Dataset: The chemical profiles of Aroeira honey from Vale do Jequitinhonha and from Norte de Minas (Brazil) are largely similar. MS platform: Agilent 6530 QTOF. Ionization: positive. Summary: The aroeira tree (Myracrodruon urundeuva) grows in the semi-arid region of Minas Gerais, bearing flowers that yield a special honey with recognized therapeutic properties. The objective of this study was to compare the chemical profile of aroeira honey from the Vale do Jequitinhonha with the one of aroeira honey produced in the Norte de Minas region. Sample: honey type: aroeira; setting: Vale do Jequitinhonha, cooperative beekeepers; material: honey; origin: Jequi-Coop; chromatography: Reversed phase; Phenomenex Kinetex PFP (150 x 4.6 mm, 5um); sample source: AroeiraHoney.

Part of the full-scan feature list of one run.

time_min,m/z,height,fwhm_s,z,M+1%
6.49,137.965,1.1e3,13,-,-
6.50,140.958,1.2e3,4,-,-
6.50,250.106,1.6e3,7,-,-
6.50,145.050,1.2e3,12,-,-
6.51,402.064,2.7e3,7,1,21
6.51,412.092,1.9e3,11,-,-
6.51,652.245,1.6e3,11,-,-
6.51,293.179,1.6e3,5,-,-
6.51,162.130,1.4e3,7,-,-
6.52,276.055,3.3e3,8,-,-
6.52,266.128,1.7e3,13,-,-
6.52,282.177,1.7e3,3,-,-
6.52,331.147,1.6e3,18,-,-
6.52,202.084,1.5e3,8,-,-
6.52,218.080,1.4e3,5,-,-
6.52,420.035,1.2e3,11,-,-
6.53,464.063,2.4e3,15,-,-
6.53,424.042,1.2e3,6,-,-
6.53,204.100,1.1e3,4,-,-
6.54,144.080,2.6e3,10,-,-
6.54,274.109,2.1e3,9,-,-
6.54,388.079,1.5e3,7,-,-
6.54,129.103,1.2e3,12,-,-
6.54,1058.292,1.1e3,8,-,-
6.55,699.232,3.5e3,11,-,-
6.55,244.097,2.0e3,14,-,-
6.55,150.092,1.6e3,13,-,-
6.55,250.164,1.2e3,4,-,-
6.55,141.002,1.1e3,26,-,-
6.55,179.090,2.6e3,10,-,-
6.55,178.123,2.0e3,16,-,-
6.55,228.101,1.8e3,9,-,-
6.55,260.078,1.6e3,4,-,-
6.55,112.040,1.3e3,11,-,-
6.55,247.113,1.1e3,13,-,-
6.56,162.090,4.3e3,12,-,-
6.56,709.190,3.0e3,9,1,36
6.56,546.149,2.0e3,7,1,35
6.56,143.058,1.6e3,12,-,-
6.57,109.028,3.3e3,5,-,-
6.57,382.058,2.6e3,13,-,-
6.57,700.234,1.6e3,11,-,-
6.57,190.087,1.5e3,11,-,-
6.58,127.039,3.5e3,14,-,-
6.58,418.034,2.7e3,8,-,-
6.58,268.118,1.9e3,7,-,-
6.58,298.129,1.5e3,5,-,-
6.58,386.144,1.3e3,5,-,-
6.58,174.090,1.2e3,10,-,-
6.59,264.056,2.0e3,15,-,-
6.59,501.157,1.7e3,5,1,25
6.59,204.103,1.3e3,7,-,-
6.59,730.163,1.3e3,9,-,-
6.60,715.201,2.1e3,10,1,52
6.60,855.271,1.4e3,6,-,-
6.60,320.111,1.3e3,4,-,-
6.60,129.067,1.3e3,14,-,-
6.60,133.056,1.2e3,5,-,-
6.60,120.046,1.2e3,7,-,-
6.61,332.111,4.6e3,11,-,-
6.61,353.134,3.4e3,5,-,-
6.61,373.105,2.2e3,14,-,-
6.61,731.170,2.2e3,12,1,48
6.61,331.101,1.8e3,5,-,-
6.61,405.174,1.8e3,7,-,-
6.61,677.241,1.7e3,11,-,-
6.61,547.141,1.6e3,7,-,-
6.61,679.234,1.6e3,8,1,39
6.61,101.039,1.5e3,6,-,-
6.61,1104.250,1.4e3,6,-,-
6.61,708.186,1.3e3,12,-,-
6.61,314.100,1.2e3,10,-,-
6.61,148.076,4.4e3,6,-,-
6.61,529.152,4.4e3,4,1,26
6.61,701.214,3.1e3,5,1,52
6.61,539.160,2.5e3,4,1,50
6.61,515.187,2.4e3,6,1,49
6.61,499.166,1.9e3,4,-,-
6.61,549.169,1.7e3,5,-,-
6.61,721.217,1.7e3,11,-,-
6.61,117.059,1.6e3,8,-,-
6.61,387.161,1.4e3,5,-,-
6.61,540.199,1.3e3,2,-,-
6.61,234.061,1.3e3,5,-,-
6.61,559.164,1.2e3,4,-,-
6.61,467.085,1.1e3,5,-,-
6.61,896.247,1.1e3,5,1,45
6.62,188.068,3.9e3,6,-,-
6.62,385.086,3.5e3,4,1,37
6.62,553.148,2.9e3,6,1,37
6.62,391.095,2.8e3,5,-,-
6.62,255.982,2.7e3,6,-,-
6.62,302.010,2.7e3,6,-,-
6.62,723.194,2.5e3,4,1,40
6.62,542.185,2.2e3,4,1,43
6.62,556.171,1.9e3,4,-,-
6.62,514.179,1.9e3,8,-,-
6.62,734.191,1.8e3,4,-,-
6.62,230.079,1.6e3,12,-,-
6.62,381.051,1.6e3,12,-,-
6.62,375.123,1.4e3,6,-,-
6.62,421.059,1.2e3,4,-,-
6.62,578.155,1.1e3,6,-,-
6.62,397.111,1.1e3,3,-,-
6.63,518.212,3.6e3,4,1,46
6.63,339.106,2.0e3,9,1,30
6.63,550.166,1.6e3,4,-,-
6.63,572.138,1.6e3,3,-,-
6.63,1104.241,1.4e3,7,1,78
6.63,257.980,1.4e3,5,-,-
6.63,569.119,1.4e3,5,-,-
6.63,354.134,1.3e3,3,-,-
6.63,726.216,1.2e3,3,-,-
6.64,528.145,2.8e3,9,-,-
6.64,407.069,1.4e3,4,-,-
6.64,752.149,1.4e3,11,-,-
6.65,339.107,2.7e3,6,1,22
6.65,373.110,1.5e3,13,-,-
6.65,392.097,1.1e3,7,-,-
6.67,365.106,1.9e3,12,-,-
6.67,311.072,1.4e3,9,-,-
6.67,167.033,1.3e3,15,-,-
6.67,454.172,1.1e3,9,-,-
6.67,156.077,1.1e3,3,-,-
6.68,279.159,1.7e3,33,-,-
6.68,143.060,1.4e3,6,-,-
6.69,320.124,3.0e3,4,-,-
6.69,321.144,2.9e3,5,-,-
6.69,333.111,1.4e3,12,-,-
6.70,194.119,1.6e3,12,-,-
6.70,265.025,1.2e3,4,-,-
6.71,402.063,1.2e3,7,-,-
6.71,302.145,5.2e3,9,-,-
6.71,106.066,5.0e3,24,-,-
6.71,121.029,2.8e3,20,-,-
6.71,122.968,1.7e3,15,-,-
6.71,152.981,1.3e3,22,-,-
6.72,201.064,1.4e3,3,-,-
6.72,339.156,1.2e3,11,-,-
6.72,418.039,1.1e3,5,-,-
6.73,184.097,2.2e3,4,-,-
6.73,529.203,1.3e3,7,-,-
6.74,220.119,4.9e3,3,1,21
6.74,202.107,2.8e3,4,-,-
6.74,140.957,1.3e3,17,-,-
6.74,112.956,1.3e3,12,-,-
6.75,297.239,1.9e3,12,-,-
6.76,441.804,1.3e3,6,-,-
6.77,393.203,1.5e3,4,-,-
6.77,283.123,2.5e3,4,-,-
6.77,120.954,1.5e3,40,-,-
6.77,319.129,1.1e3,7,-,-
6.78,354.156,1.3e3,5,-,-
6.78,179.091,1.2e3,6,-,-
6.78,167.037,1.1e3,5,-,-
6.79,166.959,1.5e3,4,-,-
6.80,194.118,1.6e3,23,-,-
6.81,446.202,1.2e3,5,-,-
6.81,304.128,1.1e3,3,-,-
6.82,138.964,1.5e3,16,-,-
6.82,107.072,1.4e3,4,-,-
6.82,339.104,1.2e3,9,-,-
6.82,170.997,1.1e3,26,-,-
6.83,230.129,1.7e3,4,-,-
6.83,274.117,1.5e3,3,-,-
6.84,395.181,1.3e3,3,-,-
6.84,273.184,1.1e3,9,-,-
6.85,110.071,3.9e3,7,-,-
6.85,156.077,1.5e3,4,-,-
6.85,263.107,1.1e3,5,-,-
6.86,125.023,1.9e3,5,-,-
6.86,176.071,1.5e3,5,-,-
6.86,134.893,1.4e3,19,-,-
6.87,298.129,4.5e3,7,-,-
6.87,148.076,2.2e3,3,-,-
6.87,501.157,1.2e3,3,-,-
6.87,170.994,1.1e3,5,-,-
6.87,167.070,1.1e3,4,-,-
6.87,141.005,1.1e3,4,-,-
6.88,173.108,4.6e3,4,-,-
6.88,134.061,2.0e3,5,-,-
6.88,234.113,1.9e3,8,-,-
6.88,467.190,1.7e3,6,-,-
6.88,221.092,3.9e3,12,-,-
6.88,262.108,2.7e3,8,-,-
6.88,252.124,1.3e3,7,-,-
6.88,230.080,1.2e3,5,-,-
6.89,284.150,2.2e3,4,-,-
6.89,188.071,2.1e3,5,-,-
6.89,157.076,1.8e3,7,-,-
6.89,529.150,1.4e3,4,-,-
6.89,299.129,1.2e3,6,-,-
6.89,134.097,1.2e3,5,-,-
6.89,120.045,1.2e3,5,-,-
6.90,118.065,2.2e3,6,-,-
6.90,247.111,2.1e3,4,-,-
6.90,205.096,1.8e3,4,-,-
6.91,148.040,1.2e3,5,-,-
6.92,192.066,2.6e3,3,-,-
6.92,174.054,1.7e3,5,-,-
